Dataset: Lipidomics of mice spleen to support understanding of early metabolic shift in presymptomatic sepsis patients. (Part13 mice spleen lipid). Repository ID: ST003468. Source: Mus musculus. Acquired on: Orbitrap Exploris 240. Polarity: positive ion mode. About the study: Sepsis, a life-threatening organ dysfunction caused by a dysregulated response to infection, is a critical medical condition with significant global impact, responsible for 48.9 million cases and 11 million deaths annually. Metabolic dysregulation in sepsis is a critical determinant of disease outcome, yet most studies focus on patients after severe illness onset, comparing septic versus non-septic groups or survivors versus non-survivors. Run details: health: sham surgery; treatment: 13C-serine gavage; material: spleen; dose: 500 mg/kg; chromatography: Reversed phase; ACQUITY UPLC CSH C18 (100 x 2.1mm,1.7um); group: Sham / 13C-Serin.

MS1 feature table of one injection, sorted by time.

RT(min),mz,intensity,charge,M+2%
13.33,881.263,3.2e5,-,-
13.33,767.678,3.1e5,-,-
13.34,788.579,7.0e5,-,-
13.34,835.616,6.3e5,-,-
13.34,814.597,6.0e5,1,-
13.34,785.467,5.0e5,-,-
13.34,795.258,4.9e5,3,-
13.34,877.644,3.6e5,-,-
13.34,1125.832,3.4e5,-,-
13.34,973.721,2.9e5,-,-
13.34,798.258,2.8e5,-,-
13.34,1198.635,2.8e5,-,-
13.34,762.458,2.5e5,-,-
13.35,610.540,2.0e6,1,-
13.35,644.598,1.1e6,1,-
13.35,605.585,9.8e5,1,-
13.35,626.514,8.0e5,-,-
13.35,666.580,5.8e5,-,-
13.35,973.924,5.1e5,-,-
13.35,1213.149,5.0e5,-,-
13.35,837.618,4.8e5,-,-
13.36,833.609,7.7e5,-,-
13.36,570.548,5.1e5,-,-
13.36,974.326,4.5e5,-,-
13.36,816.158,4.2e5,-,-
13.36,749.555,4.1e5,-,-
13.36,819.486,3.5e5,-,-
13.36,824.734,3.5e5,-,-
13.36,1212.897,3.3e5,-,-
13.36,780.467,3.0e5,-,-
13.36,624.640,2.9e5,-,-
13.36,837.494,2.9e5,-,-
13.38,565.567,1.5e6,1,-
13.38,824.280,8.1e5,-,-
13.38,828.652,7.3e5,1,-
13.38,892.298,6.4e5,1,73
13.38,806.478,5.4e5,-,-
13.38,997.141,5.0e5,-,-
13.38,848.515,4.6e5,-,-
13.38,938.264,4.3e5,-,-
